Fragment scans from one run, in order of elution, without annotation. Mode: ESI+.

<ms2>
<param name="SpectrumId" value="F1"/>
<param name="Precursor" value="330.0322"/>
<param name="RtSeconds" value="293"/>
<mzs>199.066 244.058 227.058 232.056 184.037 230.845 182.007 201.780 228.062 201.038 108.988 216.070 123.064 198.051 202.045 156.047 231.050 226.047</mzs>
<intensities>100 88 83 80 71 58 52 52 52 49 48 46 44 44 44 43 43 42</intensities>
</ms2>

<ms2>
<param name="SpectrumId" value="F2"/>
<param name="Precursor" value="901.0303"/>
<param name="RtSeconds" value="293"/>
<mzs>462.150 463.154 464.157 317.954 295.120 306.062 480.158 505.535 378.111 461.360 702.771 571.281 601.116 239.088 491.207 533.771 406.240 440.176</mzs>
<intensities>100 17 14 9 7 7 7 7 7 7 7 6 6 6 6 6 6 6</intensities>
</ms2>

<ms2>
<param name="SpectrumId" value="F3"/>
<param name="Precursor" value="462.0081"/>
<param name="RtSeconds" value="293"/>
<mzs>413.056 440.180 219.182 266.702 142.003 373.139 395.042 284.066 229.007 431.137 119.114 301.093 346.979 388.248 181.061 154.052 264.076 378.038</mzs>
<intensities>100 78 62 56 48 47 47 44 43 43 41 41 41 41 40 39 39 38</intensities>
</ms2>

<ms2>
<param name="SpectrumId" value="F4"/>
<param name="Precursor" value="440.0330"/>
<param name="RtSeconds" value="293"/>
<mzs>299.091 267.064 148.052 284.067 300.093 114.092 137.059 142.088 268.067 256.067 137.024 163.039 301.094</mzs>
<intensities>100 24 21 20 15 14 12 7 6 5 5 5 4</intensities>
</ms2>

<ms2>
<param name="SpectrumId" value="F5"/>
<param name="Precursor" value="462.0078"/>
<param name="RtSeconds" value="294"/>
<mzs>380.021 299.094 114.095 359.189 144.079 393.189 183.072 427.141 395.046 251.095 370.057 173.087 232.972 373.077 301.099 341.143 440.188 362.043</mzs>
<intensities>100 80 70 70 69 69 68 65 64 59 59 57 57 55 54 54 54 53</intensities>
</ms2>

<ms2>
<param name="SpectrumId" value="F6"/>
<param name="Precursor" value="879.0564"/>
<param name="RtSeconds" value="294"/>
<mzs>440.169 441.173 299.090 442.176 300.091</mzs>
<intensities>100 27 22 6 5</intensities>
</ms2>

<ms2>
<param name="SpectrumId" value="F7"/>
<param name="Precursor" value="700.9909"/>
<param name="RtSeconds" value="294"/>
<mzs>568.160 567.170 411.082 280.043 262.171 569.172 570.154 413.059 263.160 377.040 462.154 283.109 439.070 496.532 282.124 264.137 531.190 261.102</mzs>
<intensities>100 73 54 35 33 32 30 29 26 25 24 23 23 22 21 18 18 17</intensities>
</ms2>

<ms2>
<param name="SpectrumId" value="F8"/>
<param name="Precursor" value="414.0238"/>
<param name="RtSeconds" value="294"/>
<mzs>299.089 284.064 177.177 199.926 244.102 150.025 210.073 267.065 252.042 343.123 301.082 169.067 271.095 148.149 148.050 300.099 240.206 137.052</mzs>
<intensities>100 34 27 26 25 25 25 24 23 23 21 21 21 20 19 19 19 19</intensities>
</ms2>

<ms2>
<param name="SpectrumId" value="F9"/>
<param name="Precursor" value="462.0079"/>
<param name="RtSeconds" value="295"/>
<mzs>440.174 299.089 362.016 135.116 413.038 250.984 306.086 418.050 284.073 343.002 267.065 269.005 295.880 199.159 298.085 413.068 114.087 380.021</mzs>
<intensities>100 95 88 83 83 82 82 80 71 71 69 69 69 68 68 68 65 65</intensities>
</ms2>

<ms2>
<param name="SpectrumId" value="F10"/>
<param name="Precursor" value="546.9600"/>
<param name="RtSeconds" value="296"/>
<mzs>462.139 363.055 365.025 174.067 408.131 427.084 258.062 350.190 304.921 311.040 369.442 165.951 168.980 342.854 440.138 351.174 436.954 235.754</mzs>
<intensities>100 53 49 46 46 44 42 42 38 37 36 35 35 35 35 34 31 29</intensities>
</ms2>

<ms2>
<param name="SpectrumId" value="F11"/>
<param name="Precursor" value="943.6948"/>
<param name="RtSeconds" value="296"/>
<mzs>462.151 510.964 464.183 440.168 477.119 541.125 478.124 505.007 582.063 887.987 205.161 337.085 709.089 507.708 498.103 547.126 862.616 463.129</mzs>
<intensities>100 48 45 41 40 39 35 33 31 31 30 30 30 30 28 27 27 27</intensities>
</ms2>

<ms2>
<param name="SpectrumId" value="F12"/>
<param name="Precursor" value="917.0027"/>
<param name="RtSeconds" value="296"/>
<mzs>677.979 789.994 462.156 440.167 454.922 321.921 495.095 565.961 478.116 251.076 599.073 388.126 479.119 225.007 431.939 256.960 341.948 453.949</mzs>
<intensities>100 94 59 54 53 50 46 46 34 33 33 31 31 29 28 28 27 26</intensities>
</ms2>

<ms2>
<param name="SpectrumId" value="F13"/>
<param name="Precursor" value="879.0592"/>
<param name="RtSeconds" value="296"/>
<mzs>440.170 299.091 441.174 442.174 300.096</mzs>
<intensities>100 36 31 9 8</intensities>
</ms2>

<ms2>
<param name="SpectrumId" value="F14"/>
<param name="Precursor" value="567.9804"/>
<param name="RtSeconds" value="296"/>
<mzs>258.061 260.056 259.060 241.117 307.090 97.066 102.036 382.022 135.047 104.050 106.066 249.072 309.067 440.982 114.151 210.058 347.039 103.046</mzs>
<intensities>100 38 23 19 18 17 17 17 16 15 15 15 15 14 13 13 13 12</intensities>
</ms2>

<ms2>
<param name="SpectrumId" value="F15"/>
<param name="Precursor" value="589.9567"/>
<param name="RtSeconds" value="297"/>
<mzs>457.089 456.107 326.047 458.092 411.080 97.907 479.108 281.075 279.116 459.095 112.079 456.153 561.363 300.189 217.159 240.191 171.118 435.740</mzs>
<intensities>100 67 41 38 31 28 28 27 27 27 25 24 24 23 22 22 22 22</intensities>
</ms2>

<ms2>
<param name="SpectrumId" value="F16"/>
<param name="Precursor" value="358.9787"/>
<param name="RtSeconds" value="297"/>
<mzs>148.053 270.090 325.070 137.061 266.056 299.087 311.053 357.093 167.042 277.075 298.084 227.076 118.988 242.104 173.040 209.984 310.053 301.073</mzs>
<intensities>100 78 76 58 58 54 53 50 46 40 39 37 37 36 35 35 35 34</intensities>
</ms2>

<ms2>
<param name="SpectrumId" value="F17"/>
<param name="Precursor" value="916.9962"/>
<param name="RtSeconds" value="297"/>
<mzs>789.991 677.975 565.969 341.937 453.947 545.951 247.933 326.993 790.093 462.147 523.116 664.654 288.917 612.141 540.293 671.419 598.947 249.920</mzs>
<intensities>100 87 64 44 39 38 35 34 31 30 30 30 29 28 27 27 26 25</intensities>
</ms2>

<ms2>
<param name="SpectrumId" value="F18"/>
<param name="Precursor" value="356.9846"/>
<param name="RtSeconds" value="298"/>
<mzs>325.069 148.052 133.029 270.090 342.075 299.087 298.082 163.036 199.076 266.057 300.091 267.060 255.066 137.062 269.071 165.051 228.068 107.049</mzs>
<intensities>100 99 76 70 57 55 51 50 43 40 39 38 37 33 28 27 26 26</intensities>
</ms2>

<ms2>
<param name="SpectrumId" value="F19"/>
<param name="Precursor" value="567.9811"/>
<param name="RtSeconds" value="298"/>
<mzs>258.061 259.064 155.015 106.063 230.990 104.054 107.054 216.922 260.054 296.007 111.975 135.044 188.017 211.026 233.088 239.051 126.072 136.045</mzs>
<intensities>100 25 24 14 12 10 10 10 9 9 9 9 9 8 8 8 8 8</intensities>
</ms2>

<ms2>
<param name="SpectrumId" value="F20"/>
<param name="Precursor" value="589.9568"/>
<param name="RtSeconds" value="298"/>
<mzs>457.088 326.046 456.105 412.094 360.775 361.971 413.085 443.942 458.150 199.139 327.047 549.501 363.074 492.072 351.062 367.204 453.818 207.130</mzs>
<intensities>100 68 47 36 28 28 27 27 27 25 25 24 23 23 22 22 22 21</intensities>
</ms2>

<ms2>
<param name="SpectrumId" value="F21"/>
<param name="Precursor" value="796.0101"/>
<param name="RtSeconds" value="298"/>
<mzs>440.167 299.091 357.096 441.171 300.095 220.926 462.150 322.817 115.097 366.868 285.073 137.071 129.109 284.899 409.150 326.077 358.092 284.068</mzs>
<intensities>100 56 25 23 14 13 13 11 11 11 10 10 9 9 9 9 9 9</intensities>
</ms2>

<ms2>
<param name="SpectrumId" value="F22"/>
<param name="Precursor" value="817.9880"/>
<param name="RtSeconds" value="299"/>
<mzs>462.152 463.150 396.016 394.125 332.947 359.740 189.850 586.759 587.540 814.116 158.962 299.100 425.018 617.391 667.089 397.094 432.282 478.716</mzs>
<intensities>100 62 29 27 26 25 25 24 24 24 23 23 23 22 22 22 22 22</intensities>
</ms2>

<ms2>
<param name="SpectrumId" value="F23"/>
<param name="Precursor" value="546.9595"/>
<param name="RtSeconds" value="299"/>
<mzs>462.138 256.059 507.923 227.099 107.968 335.057 441.183 277.234 344.064 500.175 321.981 432.137 288.917 165.131 302.112 463.150 495.863 329.138</mzs>
<intensities>100 42 36 36 34 31 31 30 27 26 25 25 24 22 22 22 21 20</intensities>
</ms2>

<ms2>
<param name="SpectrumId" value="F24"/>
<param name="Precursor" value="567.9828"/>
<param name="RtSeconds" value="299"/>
<mzs>258.062 259.060 210.058 211.067 155.012 152.078 242.231 181.213 133.856 131.036 314.052 299.079 111.061 142.065 233.067 257.970 260.057 114.104</mzs>
<intensities>100 29 20 16 15 9 9 7 7 7 7 6 6 6 6 6 6 6</intensities>
</ms2>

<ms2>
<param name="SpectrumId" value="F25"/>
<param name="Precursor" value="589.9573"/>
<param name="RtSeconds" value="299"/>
<mzs>457.092 456.109 326.046 458.089 459.081 327.044 462.153 539.169 329.369 206.852 349.833 411.087 546.157 305.185 390.102 346.286 196.918 281.045</mzs>
<intensities>100 83 51 41 29 29 26 26 26 25 24 23 22 21 21 20 19 19</intensities>
</ms2>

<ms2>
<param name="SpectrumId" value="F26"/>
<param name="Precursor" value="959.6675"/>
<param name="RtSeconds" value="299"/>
<mzs>462.147 440.034 140.077 483.233 352.854 349.818 382.155 463.147 343.050 495.238 505.916 606.133 693.148 158.040 492.072 274.184 349.129 524.136</mzs>
<intensities>100 44 39 39 38 34 34 33 32 31 31 31 31 30 30 29 29 29</intensities>
</ms2>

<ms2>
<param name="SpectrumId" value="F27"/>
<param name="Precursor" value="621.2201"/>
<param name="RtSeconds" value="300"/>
<mzs>138.023 415.065 302.168 283.908 333.038 428.904 409.943 483.942 607.834 500.215 379.079 273.163 374.944 435.051 485.134 474.813 455.180 549.468</mzs>
<intensities>100 98 92 88 86 78 76 74 74 72 70 68 68 68 66 64 58 58</intensities>
</ms2>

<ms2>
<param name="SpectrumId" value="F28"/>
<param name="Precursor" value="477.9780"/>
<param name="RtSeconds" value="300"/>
<mzs>299.091 440.166 395.041 363.021 263.039 189.086 303.099 388.169 233.976 329.001 413.057 263.142 378.030 401.046 232.979 234.976 321.121 199.128</mzs>
<intensities>100 85 79 58 57 56 52 51 48 48 46 45 45 45 44 44 44 43</intensities>
</ms2>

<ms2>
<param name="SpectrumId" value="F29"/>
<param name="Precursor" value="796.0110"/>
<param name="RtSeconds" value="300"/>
<mzs>440.168 441.180 299.095 175.088 300.099 137.027 693.044 302.341 311.114 105.890 387.041 462.149 596.076 284.066 442.178 792.204 360.182 265.945</mzs>
<intensities>100 29 26 10 9 9 9 9 9 8 8 8 8 8 8 8 8 7</intensities>
</ms2>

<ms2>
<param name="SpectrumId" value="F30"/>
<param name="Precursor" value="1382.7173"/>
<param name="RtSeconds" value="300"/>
<mzs>462.152 463.152 464.151 389.269 347.977 817.408 331.859 541.107 612.761 836.996 178.047 548.139 377.179 463.028 861.266 457.535 546.105 368.238</mzs>
<intensities>100 33 18 15 14 14 13 12 12 12 11 11 11 11 11 10 10 10</intensities>
</ms2>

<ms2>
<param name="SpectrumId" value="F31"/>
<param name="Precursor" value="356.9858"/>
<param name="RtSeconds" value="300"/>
<mzs>238.062 148.052 326.078 298.083 137.065 271.094 342.074 133.027 299.091 252.036 270.089 266.057 255.067 325.071 121.068 225.055 168.052 215.079</mzs>
<intensities>100 95 73 67 64 64 57 56 56 55 54 53 52 51 50 47 45 43</intensities>
</ms2>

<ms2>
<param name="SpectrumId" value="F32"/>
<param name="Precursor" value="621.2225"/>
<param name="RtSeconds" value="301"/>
<mzs>331.217 521.437 396.999 411.060 151.073 499.588 477.928 437.283 480.006 610.202 371.238 495.606 155.069 448.188 470.253 612.860 378.336 288.021</mzs>
<intensities>100 95 93 93 91 89 84 80 80 80 79 79 77 75 75 75 71 70</intensities>
</ms2>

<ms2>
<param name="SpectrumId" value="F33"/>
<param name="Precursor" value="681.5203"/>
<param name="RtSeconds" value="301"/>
<mzs>462.147 463.158 440.168 441.177 377.050 464.147 395.042 413.058 411.157 258.058 259.064 543.411 286.059 266.056 299.087 148.053 232.973 407.373</mzs>
<intensities>100 53 36 25 24 19 17 12 12 12 11 11 11 10 10 10 10 9</intensities>
</ms2>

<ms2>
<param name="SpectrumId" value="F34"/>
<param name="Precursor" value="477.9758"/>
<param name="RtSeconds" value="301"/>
<mzs>440.165 299.091 395.044 377.026 381.030 419.069 181.924 250.993 305.109 184.008 187.014 389.162 258.056 276.767 388.133 214.968 213.055 283.051</mzs>
<intensities>100 52 52 48 46 43 41 39 37 37 37 36 34 34 34 33 32 32</intensities>
</ms2>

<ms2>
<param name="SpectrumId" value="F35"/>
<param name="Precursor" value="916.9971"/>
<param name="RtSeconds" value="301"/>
<mzs>789.992 462.150 478.121 388.160 346.761 566.003 316.073 523.107 431.968 377.032 393.983 475.035 110.984 543.963 452.170 263.130 545.947 889.792</mzs>
<intensities>100 82 46 40 32 29 27 27 27 26 26 26 25 25 25 23 23 23</intensities>
</ms2>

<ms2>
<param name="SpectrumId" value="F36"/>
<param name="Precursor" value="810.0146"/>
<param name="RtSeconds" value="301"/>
<mzs>258.061 259.062 263.140 112.077 210.053 440.172 260.053 389.101 441.172 341.096 110.071 535.013 113.082 307.097 414.054 265.148 368.173 377.040</mzs>
<intensities>100 29 26 24 13 12 12 12 11 9 9 9 8 8 8 8 8 8</intensities>
</ms2>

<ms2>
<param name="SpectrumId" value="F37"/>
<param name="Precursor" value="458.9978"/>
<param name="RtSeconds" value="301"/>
<mzs>291.966 281.092 259.141 297.049 257.018 291.106 203.940 303.127 142.091 120.987 148.057 130.061 194.996 413.048 253.955 204.076 218.952 361.994</mzs>
<intensities>100 96 93 88 86 84 81 81 79 77 75 74 70 70 68 67 65 65</intensities>
</ms2>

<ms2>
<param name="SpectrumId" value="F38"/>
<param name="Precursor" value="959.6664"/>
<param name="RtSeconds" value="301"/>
<mzs>462.144 463.160 524.120 523.202 460.144 396.048 480.154 176.119 345.065 153.914 268.082 414.072 484.143 520.105 943.971 401.046 479.116 237.052</mzs>
<intensities>100 76 61 54 46 43 43 40 40 39 39 39 39 39 39 38 38 37</intensities>
</ms2>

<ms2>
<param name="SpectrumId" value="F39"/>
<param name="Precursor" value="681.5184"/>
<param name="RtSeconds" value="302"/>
<mzs>462.152 463.158 440.174 299.084 395.047 413.052 381.090 361.279 441.201 432.150 634.069 464.164 258.047 579.354 247.100 324.095 181.779 414.064</mzs>
<intensities>100 34 28 24 17 14 12 11 11 10 10 10 10 10 9 9 9 9</intensities>
</ms2>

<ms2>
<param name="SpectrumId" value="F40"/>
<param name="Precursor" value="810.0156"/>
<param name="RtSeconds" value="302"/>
<mzs>258.062 263.135 389.100 112.074 417.095 210.057 259.059 259.952 462.161 344.172 239.162 288.059 104.032 286.060 260.063 422.290 105.890 160.954</mzs>
<intensities>100 64 30 27 23 23 17 16 15 15 14 13 13 12 11 11 11 11</intensities>
</ms2>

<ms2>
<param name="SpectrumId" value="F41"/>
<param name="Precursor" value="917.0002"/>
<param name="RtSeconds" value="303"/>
<mzs>789.988 462.155 677.979 478.136 453.949 508.821 565.957 319.931 182.970 316.767 466.059 692.840 288.941 412.806 175.982 316.951 268.144 440.157</mzs>
<intensities>100 77 76 74 59 48 47 42 41 38 38 38 36 36 35 35 34 34</intensities>
</ms2>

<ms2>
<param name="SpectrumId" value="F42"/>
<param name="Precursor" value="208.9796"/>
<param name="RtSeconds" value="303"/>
<mzs>191.033 120.022 148.011 192.037 149.020 136.057 133.024 176.012 134.038 103.019 108.021 190.794 193.036 163.038 166.033 180.133 207.173 135.081</mzs>
<intensities>100 42 26 22 20 16 14 14 12 12 12 12 12 11 11 10 10 10</intensities>
</ms2>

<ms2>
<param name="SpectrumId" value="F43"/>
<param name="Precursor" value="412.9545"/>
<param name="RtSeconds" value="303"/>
<mzs>231.024 187.035 191.031 353.004 102.908 377.059 146.967 243.102 269.051 284.059 232.031 207.944 378.022 261.968 281.078 323.229 248.105 267.060</mzs>
<intensities>100 21 14 10 9 9 9 8 8 8 8 8 8 7 7 7 7 7</intensities>
</ms2>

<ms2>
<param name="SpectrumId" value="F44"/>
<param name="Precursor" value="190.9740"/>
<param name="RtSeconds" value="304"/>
<mzs>120.020 163.033 148.019 145.094 137.055 121.991 174.088 166.028</mzs>
<intensities>100 42 39 36 28 28 28 24</intensities>
</ms2>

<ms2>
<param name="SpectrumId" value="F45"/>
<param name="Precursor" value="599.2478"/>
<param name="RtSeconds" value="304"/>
<mzs>352.089 117.094 339.971 191.025 265.079 374.070 379.773 353.102 210.059 352.137 341.945 260.103 331.112 218.002 304.157 503.037 352.163 175.131</mzs>
<intensities>100 37 34 31 31 31 31 30 29 29 29 28 27 26 25 25 24 23</intensities>
</ms2>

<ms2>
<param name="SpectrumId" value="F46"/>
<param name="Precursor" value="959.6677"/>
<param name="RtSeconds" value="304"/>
<mzs>253.008 462.195 294.792 727.073 191.031 516.065 519.004 231.026 757.163 268.985 617.143 403.021 512.094 829.813 544.980 692.190 319.112 462.148</mzs>
<intensities>100 53 45 40 39 39 38 37 36 35 35 34 34 34 33 33 32 32</intensities>
</ms2>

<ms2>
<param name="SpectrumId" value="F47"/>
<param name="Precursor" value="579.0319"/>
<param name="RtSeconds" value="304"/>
<mzs>297.039 450.145 248.108 218.095 260.107 266.079 438.113 238.087 407.135 249.111 451.150 272.092 191.032 408.149 146.023 439.121 206.105 532.576</mzs>
<intensities>100 90 74 71 64 62 51 44 44 43 37 30 29 29 26 26 25 22</intensities>
</ms2>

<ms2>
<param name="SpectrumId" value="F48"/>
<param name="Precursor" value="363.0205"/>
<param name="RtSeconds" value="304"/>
<mzs>272.092 303.113 288.088 258.072 259.088 232.110 257.101 206.094 321.128 229.076 270.077 227.861 253.869 273.106 236.103 287.087 288.129 256.906</mzs>
<intensities>100 75 34 32 29 25 25 24 23 22 21 20 19 19 18 18 18 16</intensities>
</ms2>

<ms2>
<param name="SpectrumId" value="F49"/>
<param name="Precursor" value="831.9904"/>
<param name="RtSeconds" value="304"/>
<mzs>699.218 700.207 411.086 441.166 704.190 440.166 788.259 549.650 443.028 438.945 547.212 442.181 609.204 413.092 463.144 511.261 195.096 417.143</mzs>
<intensities>100 72 67 65 60 58 52 44 42 40 40 39 38 37 37 37 36 36</intensities>
</ms2>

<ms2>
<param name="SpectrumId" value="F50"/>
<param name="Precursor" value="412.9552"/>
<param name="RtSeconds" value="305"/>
<mzs>231.026 232.029 187.035 377.062 191.033 188.043 379.072</mzs>
<intensities>100 15 12 9 7 6 4</intensities>
</ms2>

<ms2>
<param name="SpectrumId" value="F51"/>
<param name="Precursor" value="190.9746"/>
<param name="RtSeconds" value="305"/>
<mzs>148.014 133.028 120.020 146.054 108.020 103.018 135.046 106.033 176.011 109.021 123.060 133.964 104.022 135.996 137.048 149.018 119.013 107.048</mzs>
<intensities>100 69 63 45 41 40 40 39 38 36 36 34 33 33 33 33 33 32</intensities>
</ms2>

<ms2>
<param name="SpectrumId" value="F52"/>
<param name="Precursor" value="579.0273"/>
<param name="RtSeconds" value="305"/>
<mzs>297.035 438.119 450.142 260.099 249.110 304.110 248.102 142.085 218.099 298.040 288.098 407.129 439.118 451.137 249.172 96.086 187.030 321.063</mzs>
<intensities>100 89 67 56 51 46 45 43 42 40 39 39 30 28 26 25 25 25</intensities>
</ms2>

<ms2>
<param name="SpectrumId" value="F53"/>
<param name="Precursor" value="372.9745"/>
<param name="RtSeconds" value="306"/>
<mzs>191.032 163.038 209.044 148.012 133.029 210.050 192.035 118.840 120.021 176.011 193.038 144.976 119.096 268.095 299.096 371.158 149.018 267.066</mzs>
<intensities>100 37 36 21 19 17 16 14 13 13 13 13 12 12 12 11 11 11</intensities>
</ms2>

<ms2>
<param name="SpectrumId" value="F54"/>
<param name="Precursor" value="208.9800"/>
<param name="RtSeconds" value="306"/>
<mzs>191.034 148.016 163.038 120.021 176.008 133.030 192.039 108.023 135.047 164.042 194.020 167.029 123.062 166.026 149.025 190.984 189.853 120.156</mzs>
<intensities>100 37 24 23 20 17 16 14 8 8 7 7 6 6 6 6 6 5</intensities>
</ms2>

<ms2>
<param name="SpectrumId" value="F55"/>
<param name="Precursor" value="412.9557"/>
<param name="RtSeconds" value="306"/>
<mzs>231.026 187.035 232.028 191.034 377.061 357.096 120.947 143.032 378.064 202.982</mzs>
<intensities>100 20 16 14 10 6 5 5 4 4</intensities>
</ms2>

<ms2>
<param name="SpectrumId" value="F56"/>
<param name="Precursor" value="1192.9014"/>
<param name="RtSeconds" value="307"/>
<mzs>231.026 232.030 413.084 395.069</mzs>
<intensities>100 16 14 5</intensities>
</ms2>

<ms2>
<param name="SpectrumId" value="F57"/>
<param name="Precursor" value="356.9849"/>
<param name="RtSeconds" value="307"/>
<mzs>148.050 325.069 298.082 270.085 137.060 299.052 342.072 284.064 137.021 301.117 133.028 302.109 299.089 165.056 163.037 343.073 221.043 223.040</mzs>
<intensities>100 100 93 64 57 55 50 47 46 42 42 42 41 40 38 33 33 32</intensities>
</ms2>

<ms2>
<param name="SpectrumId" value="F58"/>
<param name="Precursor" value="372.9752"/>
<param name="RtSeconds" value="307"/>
<mzs>191.032 209.054 172.995 178.076 133.028 148.019 195.027 179.818 149.020 163.033 231.057 139.066 119.993 295.695 136.868 187.829 108.022 308.973</mzs>
<intensities>100 18 18 18 17 16 15 15 14 14 14 14 13 13 13 13 12 12</intensities>
</ms2>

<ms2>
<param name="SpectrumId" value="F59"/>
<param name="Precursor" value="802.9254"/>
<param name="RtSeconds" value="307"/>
<mzs>231.027 232.030 187.036 377.057 191.034 192.035 373.057 106.027 177.922 228.014</mzs>
<intensities>100 17 11 7 6 5 4 4 4 4</intensities>
</ms2>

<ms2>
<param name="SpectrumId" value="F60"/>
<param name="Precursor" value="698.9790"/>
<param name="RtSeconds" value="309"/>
<mzs>258.061 389.105 260.061 220.938 695.341 317.158 231.035 416.802 105.058 210.059 392.101 240.796 323.125 360.129 281.094 286.059 363.119 686.093</mzs>
<intensities>100 43 27 26 23 22 21 16 16 16 16 15 15 15 15 15 15 15</intensities>
</ms2>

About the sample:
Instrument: maXis
Run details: method: Bruker maXis qTOF, positive ESI, C18 reversed phase LC-MS/MS; run type: standard; material: natural product library compound MLS001158477
Dataset: NIH Natural Products Library
MassIVE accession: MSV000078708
